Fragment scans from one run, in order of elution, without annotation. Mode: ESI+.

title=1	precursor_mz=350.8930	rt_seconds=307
m/z	Abundance [%]
114.092	100
100.114	26
148.123	20
213.204	16
196.170	16
210.157	11
141.113	9
227.178	9
326.279	9
210.146	9
196.179	8
182.156	8
155.133	8
115.087	8
213.197	7
96.080	6
96.086	6
209.174	5
111.048	5
115.095	4
100.078	4
323.248	4
128.079	4
333.281	4
83.088	4
209.164	4
207.071	4
126.126	4
225.171	3
220.181	3
239.180	3
82.064	3
155.141	3
312.273	3
327.288	3
112.109	3

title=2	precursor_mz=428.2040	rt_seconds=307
m/z	Abundance [%]
114.093	100
210.151	85
266.212	71
227.172	28
166.124	22
228.168	18
227.184	14
301.253	14
244.199	14
209.167	11
267.220	11
228.187	11
182.153	11
100.113	11
284.222	10
393.292	9
297.257	9
297.192	9
228.155	8
211.151	7
411.284	7
131.120	7
279.207	6
138.132	6
201.194	5
410.299	5
249.183	5
285.234	5
410.315	5
265.231	5
112.111	4
98.106	4
226.192	4
128.074	4
283.237	4
401.328	4

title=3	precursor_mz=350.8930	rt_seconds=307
m/z	Abundance [%]
114.092	100
148.125	24
182.154	20
100.112	17
209.166	14
196.170	11
213.205	8
326.283	8
322.249	8
210.149	7
309.223	7
213.193	7
141.120	6
196.182	6
96.081	6
251.140	5
220.956	5
149.029	5
155.133	5
82.071	5
343.310	4
112.114	4
110.064	4
199.181	4
149.022	4
182.169	4
210.158	4
115.093	4
126.094	4
309.256	4
223.148	4
141.112	3
196.140	3
128.070	3
269.149	3
191.139	3

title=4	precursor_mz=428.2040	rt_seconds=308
m/z	Abundance [%]
114.092	100
210.151	81
266.212	71
227.177	53
166.125	22
100.113	18
228.161	17
393.279	12
209.165	12
244.201	10
301.248	10
267.218	9
182.159	7
128.067	7
301.263	6
279.219	6
297.260	6
283.248	5
211.155	5
115.098	5
249.188	5
410.309	5
226.190	5
201.196	5
112.111	4
138.126	4
279.203	4
284.218	4
83.089	4
131.121	4
84.083	4
87.044	4
196.178	4
184.144	4
184.131	4
401.331	3

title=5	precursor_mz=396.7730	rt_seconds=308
m/z	Abundance [%]
114.092	100
213.196	81
276.731	80
100.114	69
196.170	64
220.187	52
210.151	49
326.281	44
209.167	36
343.310	27
322.261	27
182.157	24
333.271	24
155.133	23
227.177	22
277.226	20
285.240	17
268.213	16
212.174	16
172.160	15
230.219	15
220.196	14
277.237	13
324.757	13
322.246	13
323.237	12
112.113	12
228.161	11
230.234	11
126.094	11
113.111	11
83.087	11
227.198	10
214.199	10
340.258	9
111.046	9

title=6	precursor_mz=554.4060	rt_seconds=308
m/z	Abundance [%]
537.399	100
341.245	97
227.177	91
537.417	67
454.329	61
536.422	57
114.090	56
210.156	55
526.432	53
228.158	52
114.097	49
410.345	48
340.262	48
424.314	45
470.372	39
209.167	38
538.396	37
354.264	35
452.367	33
255.170	33
410.302	32
283.240	31
300.268	28
210.143	28
354.289	28
310.250	28
258.218	27
228.169	26
342.245	24
460.882	24
354.226	24
128.106	23
341.265	23
312.252	23
424.336	22
527.437	22

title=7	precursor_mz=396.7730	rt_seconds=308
m/z	Abundance [%]
114.091	100
213.195	69
196.170	67
100.113	61
326.282	59
155.132	56
276.726	55
209.169	49
220.185	45
333.274	42
277.230	36
343.307	34
212.174	34
230.225	32
322.252	30
182.156	29
285.243	28
268.214	26
210.158	25
114.102	22
276.740	22
112.116	21
226.189	20
210.144	20
339.279	19
324.756	19
333.777	17
268.226	16
166.126	15
164.155	15
148.124	15
344.313	14
227.175	13
96.083	12
214.201	12
323.237	11

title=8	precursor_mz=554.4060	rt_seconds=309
m/z	Abundance [%]
114.092	100
537.395	55
228.162	47
227.178	40
341.242	39
536.422	38
537.414	29
210.151	28
453.347	24
410.300	24
454.328	22
526.430	20
340.260	18
410.327	17
424.323	17
184.170	17
311.231	17
538.408	16
354.237	16
244.204	15
297.251	14
213.201	14
371.312	13
241.197	13
166.123	13
354.279	12
227.195	11
311.244	11
323.231	11
310.254	11
452.365	11
318.688	11
100.114	11
425.311	11
427.368	11
423.332	10

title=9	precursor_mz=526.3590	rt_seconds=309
m/z	Abundance [%]
210.149	100
114.092	79
454.334	50
324.758	43
268.211	41
381.798	37
381.299	36
325.268	32
323.240	30
388.299	29
332.242	29
196.172	28
340.260	28
453.835	27
331.755	26
341.245	26
439.365	25
325.251	24
454.352	24
453.358	24
388.784	23
268.714	23
245.188	21
228.155	20
444.827	20
228.169	20
227.175	19
390.312	17
445.347	17
210.161	17
268.228	16
388.806	14
397.293	14
209.162	14
445.330	14
275.211	14

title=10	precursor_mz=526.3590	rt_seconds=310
m/z	Abundance [%]
210.151	100
114.092	58
381.798	34
228.164	30
381.308	28
331.751	25
268.213	23
324.755	22
325.258	21
445.330	19
340.270	19
439.373	18
444.827	18
227.174	17
268.727	17
228.155	16
381.291	15
276.728	15
182.155	14
341.247	14
388.789	14
336.230	13
388.289	13
390.318	12
389.811	11
100.117	10
509.366	10
268.226	10
128.071	10
326.282	10
209.168	10
453.835	9
220.188	9
454.357	9
324.770	9
275.200	9

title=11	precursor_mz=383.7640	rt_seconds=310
m/z	Abundance [%]
114.092	100
210.148	13
155.132	12
100.113	11
196.167	10
326.283	9
166.123	9
209.166	8
213.199	8
227.178	7
115.095	7
148.122	5
212.173	4
182.154	4
323.239	4
196.178	4
96.082	4
322.252	3
266.216	3
224.134	2
121.104	2
112.114	2
138.128	2
167.124	2
309.252	2
327.286	2
100.075	2
131.117	2
164.142	2
349.211	2
83.086	2
220.188	2

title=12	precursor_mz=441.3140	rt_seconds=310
m/z	Abundance [%]
297.255	100
184.172	57
210.150	31
114.092	21
198.150	16
314.288	10
298.256	10
424.320	9
201.198	6
298.273	6
185.174	6
209.163	5
198.160	5
182.154	5
266.222	4
170.153	4
336.228	4
244.200	4
128.070	3
228.163	3
227.176	3
314.274	3
266.209	3
315.285	3
211.154	3
100.109	3
111.047	3
96.086	2
209.172	2
337.216	2
166.120	2
213.200	2
142.122	2
244.212	2

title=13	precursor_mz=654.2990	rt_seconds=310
m/z	Abundance [%]
610.323	100
611.328	34
310.176	32
421.244	19
301.156	12
637.471	10
129.104	7
568.309	5
311.181	5
422.248	4
636.492	3
376.218	3
302.159	3
240.170	2
376.234	2

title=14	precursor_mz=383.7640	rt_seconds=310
m/z	Abundance [%]
114.092	100
196.171	17
155.131	9
100.112	8
210.150	8
209.168	8
326.284	7
213.194	7
227.174	6
266.214	5
309.255	5
115.095	5
148.128	4
213.205	4
166.124	4
212.176	3
210.160	3
220.186	3
228.162	3
226.192	3
182.154	3
323.234	3
322.248	3
210.142	2
100.119	2
227.187	2
112.112	2
279.209	2
209.158	2
340.264	2
83.086	2
244.203	2

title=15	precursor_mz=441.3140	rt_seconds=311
m/z	Abundance [%]
297.253	100
210.149	71
184.172	51
198.149	43
314.283	30
114.091	19
209.168	16
170.157	14
244.204	12
298.257	12
424.320	11
198.160	11
227.177	9
128.072	8
185.174	7
100.115	7
114.097	6
228.162	5
182.156	5
336.226	5
211.161	5
337.226	5
315.283	5
111.046	4
354.245	4
211.150	4
266.215	4
201.201	4
199.155	4
423.331	3
112.110	3
337.207	3
100.078	3
245.212	2
256.185	2
228.175	2

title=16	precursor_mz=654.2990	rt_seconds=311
m/z	Abundance [%]
610.324	100
611.326	30
310.177	25
421.246	19
129.102	7
301.149	7
301.162	5
293.152	5
637.478	5
376.224	4
636.470	4
568.320	4
129.110	3
611.362	3
311.184	2

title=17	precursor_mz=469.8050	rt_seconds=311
m/z	Abundance [%]
114.091	100
268.215	37
228.167	19
268.715	14
228.155	13
435.339	13
324.752	13
341.247	13
210.146	12
220.187	12
227.174	12
322.252	10
210.156	10
276.734	9
212.175	9
209.167	8
342.251	8
100.114	7
245.187	6
326.284	6
196.169	6
325.254	6
132.103	5
436.311	5
325.759	5
213.194	5
439.366	4
182.151	4
324.767	4
323.243	4
436.336	4
333.272	4
397.297	4
340.259	4
274.711	3
223.145	3

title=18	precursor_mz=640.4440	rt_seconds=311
m/z	Abundance [%]
622.455	100
623.455	60
624.445	16
410.304	15
210.151	13
114.092	13
605.428	12
393.280	11
526.440	10
392.294	10
623.426	9
196.137	9
300.266	8
341.211	8
228.165	8
400.324	7
323.197	7
524.362	6
523.388	6
283.238	6
383.289	6
241.159	6
523.405	6
604.455	5
491.368	5
227.185	5
605.454	4
509.413	4
410.282	4
340.267	4
513.411	4
619.380	4
524.395	4
214.142	4
397.312	4
210.159	4

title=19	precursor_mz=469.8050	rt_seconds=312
m/z	Abundance [%]
114.092	100
268.215	43
210.150	29
268.715	15
228.167	15
228.157	14
324.765	14
341.243	12
439.369	12
324.751	10
326.276	9
155.137	8
212.171	8
325.256	8
322.252	7
245.190	7
323.232	6
435.333	6
196.168	6
275.208	6
213.202	6
224.142	6
276.726	6
454.333	6
277.227	6
227.181	6
397.293	5
223.148	5
452.355	5
112.113	5
182.162	5
209.161	4
220.185	4
340.261	4
309.253	4
325.274	4

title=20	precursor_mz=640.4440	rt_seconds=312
m/z	Abundance [%]
622.452	100
623.442	42
623.465	22
605.437	14
410.304	11
397.307	11
624.442	9
227.175	9
422.305	9
526.438	8
411.296	7
341.209	7
323.200	7
410.323	7
196.133	6
392.295	6
604.428	6
300.271	5
393.280	5
509.404	5
228.161	5
604.452	5
410.293	5
523.386	5
300.258	4
439.329	4
114.094	4
100.114	3
411.316	3
284.222	3
266.210	3
506.367	3
523.410	3
210.149	3
283.231	3
610.413	3

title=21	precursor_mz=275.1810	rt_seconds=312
m/z	Abundance [%]
111.056	100
193.135	27
93.046	11
112.061	3
93.040	3
194.137	2

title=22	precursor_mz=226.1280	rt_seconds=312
m/z	Abundance [%]
196.114	100
210.129	64
211.135	61
157.090	19
197.118	13
182.093	10
170.098	9
182.102	9
168.081	6
212.142	6
183.108	5
171.100	5
184.112	4

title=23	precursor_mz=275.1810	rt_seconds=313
m/z	Abundance [%]
111.055	100
193.134	29
93.044	11
93.052	5
112.062	3

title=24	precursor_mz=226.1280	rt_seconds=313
m/z	Abundance [%]
210.129	100
196.114	98
211.136	71
197.123	16
157.089	13
182.100	12
170.098	8
183.100	6
197.112	5
168.082	4
184.110	4

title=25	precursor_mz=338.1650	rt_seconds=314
m/z	Abundance [%]
257.131	100
112.113	56
114.094	37
256.134	29
257.143	29
256.118	23
123.099	18
100.116	18
209.164	16
320.194	14
185.092	14
231.129	13
210.155	13
182.162	13
226.187	13
256.147	12
114.102	11
121.102	11
199.092	11
138.061	11
175.057	11
137.066	10
160.116	10
262.184	10
236.221	10
96.084	9
221.046	9
265.182	9
111.046	9
227.183	9
69.048	9
95.064	9
238.102	9
123.090	8
302.166	8
181.100	8

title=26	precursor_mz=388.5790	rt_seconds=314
m/z	Abundance [%]
114.092	100
259.153	51
331.174	50
326.281	13
196.171	10
100.112	9
210.156	9
268.212	9
220.188	8
209.167	8
213.192	7
182.156	7
115.095	7
155.130	7
273.128	6
112.112	6
210.145	6
333.270	5
322.252	5
227.176	5
326.294	5
228.163	4
226.195	4
141.112	4
148.128	4
276.726	4
96.081	4
148.120	3
117.141	3
289.162	3
201.108	3
309.266	3
341.249	3
163.166	2
195.156	2
327.275	2

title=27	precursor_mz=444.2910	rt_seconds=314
m/z	Abundance [%]
133.086	100
89.060	80
147.103	33
103.078	32
114.091	13
436.323	11
226.149	10
103.071	9
124.079	8
80.054	8
196.175	8
114.097	8
102.068	8
177.111	7
191.130	7
177.119	7
87.043	7
155.102	6
205.140	6
339.201	5
344.218	5
319.177	5
73.029	5
117.090	5
101.057	4
107.050	4
90.064	4
322.254	4
341.802	4
101.063	4
276.728	4
126.091	4
161.121	4
252.173	4
139.052	4
169.118	4

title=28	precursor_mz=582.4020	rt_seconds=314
m/z	Abundance [%]
510.380	100
114.093	74
510.880	65
210.148	58
453.836	56
573.914	55
454.332	49
437.837	44
453.341	43
341.259	40
444.829	37
573.417	36
228.158	36
509.890	36
324.755	34
341.239	33
228.171	30
381.800	25
397.303	24
227.173	22
453.861	22
501.890	22
268.216	22
396.796	22
388.287	22
501.868	21
323.236	21
549.402	21
381.303	20
548.419	19
340.265	19
354.254	19
518.898	17
342.250	17
501.382	17
244.201	17

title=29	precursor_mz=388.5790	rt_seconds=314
m/z	Abundance [%]
114.092	100
331.175	88
259.152	65
209.167	16
213.197	15
196.172	15
100.112	13
228.160	12
326.280	12
182.153	11
268.215	10
210.152	9
227.174	9
220.188	8
148.122	8
273.130	7
155.131	6
141.119	6
148.132	5
112.114	5
212.182	5
229.114	5
332.178	5
115.095	5
227.185	4
276.727	4
117.144	4
284.149	4
215.090	3
128.069	3
333.270	3
141.112	3
224.134	3
285.234	3
287.153	3
155.111	3

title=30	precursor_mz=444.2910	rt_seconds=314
m/z	Abundance [%]
89.061	100
133.086	94
147.102	48
103.076	47
124.082	23
102.072	22
114.090	21
210.146	12
87.046	10
155.106	9
223.150	9
102.065	8
148.104	7
333.213	7
207.070	7
59.049	7
177.119	7
191.127	7
205.148	6
80.054	6
101.061	6
104.079	5
165.112	5
177.107	5
117.093	5
161.118	5
145.128	5
131.071	4
90.069	4
80.058	4
231.129	4
409.275	4
330.203	4
371.299	4
139.054	4
151.105	4

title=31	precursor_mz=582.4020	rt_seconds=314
m/z	Abundance [%]
114.094	100
510.384	77
341.246	69
381.299	69
453.347	64
210.150	55
454.335	54
510.878	46
228.160	46
509.880	42
573.415	36
573.914	35
574.421	35
397.291	32
340.259	31
227.181	30
324.767	29
388.286	29
501.372	28
453.835	28
381.799	28
331.751	27
517.372	26
268.216	23
501.871	23
337.211	23
511.386	23
438.346	23
324.751	23
397.802	23
517.883	22
460.844	21
444.842	20
275.208	19
437.833	19
388.791	18

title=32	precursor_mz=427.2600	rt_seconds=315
m/z	Abundance [%]
114.093	100
210.150	92
266.212	73
89.060	62
226.142	30
214.144	26
100.114	26
227.176	21
226.154	21
102.067	20
133.088	18
198.152	18
228.165	17
133.097	15
103.078	13
301.259	13
147.100	12
100.079	11
166.129	11
209.166	11
128.072	10
284.220	10
196.171	9
393.276	8
166.119	8
170.153	8
133.082	7
265.225	7
243.175	7
145.138	7
410.283	7
112.111	6
147.111	6
357.234	6
133.072	6
126.095	6

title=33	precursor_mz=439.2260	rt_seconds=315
m/z	Abundance [%]
114.092	100
133.087	19
210.148	19
112.113	19
322.252	19
209.164	15
228.165	14
227.174	13
196.172	13
157.056	12
100.112	10
89.060	9
196.163	8
177.113	8
326.273	8
326.287	7
131.122	7
99.007	7
323.243	6
182.156	6
268.218	6
422.351	5
266.221	5
220.182	5
149.025	5
144.074	5
236.138	5
266.210	5
166.130	5
248.212	5
340.277	5
422.332	5
309.270	5
213.197	5
435.332	4

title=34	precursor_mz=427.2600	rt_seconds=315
m/z	Abundance [%]
210.149	100
114.091	59
89.060	56
266.210	51
226.145	34
427.266	23
133.087	22
228.162	21
147.103	20
227.174	19
114.099	18
166.125	15
301.250	13
283.238	11
100.113	10
410.301	10
393.276	9
102.065	9
103.075	8
214.149	8
296.190	7
112.113	7
198.151	7
297.190	7
284.226	7
102.072	7
265.228	7
208.130	6
184.169	6
279.208	6
101.059	6
170.161	6
128.070	5
80.054	5
130.091	5
185.119	5

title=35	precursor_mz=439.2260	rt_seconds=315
m/z	Abundance [%]
114.091	100
114.099	33
228.162	27
112.112	17
227.180	14
133.089	12
213.195	12
209.166	12
196.171	11
322.251	9
341.239	9
309.249	9
210.152	9
99.013	8
166.124	8
89.061	7
155.126	7
268.219	7
340.263	6
323.238	5
131.118	5
182.155	5
177.120	5
436.326	5
403.096	5
157.049	5
205.154	5
157.060	4
209.176	4
100.116	4
276.733	4
435.345	4
326.268	4
439.229	4
283.238	4
265.233	4

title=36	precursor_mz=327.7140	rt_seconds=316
m/z	Abundance [%]
114.092	100
184.170	36
155.130	14
170.153	9
196.170	8
148.120	5
227.174	4
100.111	4
213.195	4
148.129	4
100.118	4
198.150	4
115.094	4
170.163	3
239.178	3
166.122	3
96.085	3
79.057	2
230.224	2
96.079	2

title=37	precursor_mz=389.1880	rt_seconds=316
m/z	Abundance [%]
331.174	100
259.153	67
114.094	61
273.132	43
100.113	22
196.172	19
148.126	15
332.176	12
213.196	12
210.153	11
182.152	10
115.094	7
228.165	7
201.112	7
209.167	7
213.208	6
196.179	6
260.153	6
327.286	6
215.099	6
226.194	5
229.103	5
112.113	5
326.280	5
155.131	5
227.176	5
268.217	5
274.141	5
220.184	4
323.252	4
126.092	4
260.165	4
322.252	4
96.077	4
212.174	4
215.128	4

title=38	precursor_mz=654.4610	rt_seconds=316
m/z	Abundance [%]
636.470	100
637.467	60
341.246	45
454.328	40
523.390	23
228.161	18
114.091	14
227.178	11
358.274	11
342.247	10
524.395	9
509.424	8
509.392	7
114.099	6
453.345	6
410.306	6
510.401	6
411.284	6
455.323	5
455.341	5
435.344	5
524.374	4
413.351	4
340.262	4

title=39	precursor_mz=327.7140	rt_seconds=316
m/z	Abundance [%]
114.091	100
184.170	40
170.151	11
170.160	9
148.122	7
196.169	5
227.178	5
96.082	5
100.114	5
155.130	4
115.093	4
213.194	3
198.152	3
138.128	3
71.086	3
213.204	3
228.160	2
166.124	2

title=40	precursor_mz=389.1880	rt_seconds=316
m/z	Abundance [%]
331.175	100
259.152	65
273.134	44
114.093	39
100.114	14
332.183	12
326.283	10
213.194	9
201.112	8
209.166	8
141.113	8
210.150	8
229.103	7
227.179	7
212.179	7
274.134	6
196.175	6
148.128	6
210.142	5
317.196	5
343.315	4
268.714	4
155.126	4
322.251	4
260.165	4
212.171	4
148.120	4
182.154	4
220.187	3
215.093	3
115.094	3
340.276	3
230.224	3
344.310	3
332.200	3
323.257	3

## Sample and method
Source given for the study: cover crops
Preparation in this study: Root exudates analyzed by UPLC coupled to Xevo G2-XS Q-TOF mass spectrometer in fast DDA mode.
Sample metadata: material: root exudate
Title: CoverCrop RootExudates LCMS/MS DDA
Tags: cover crops
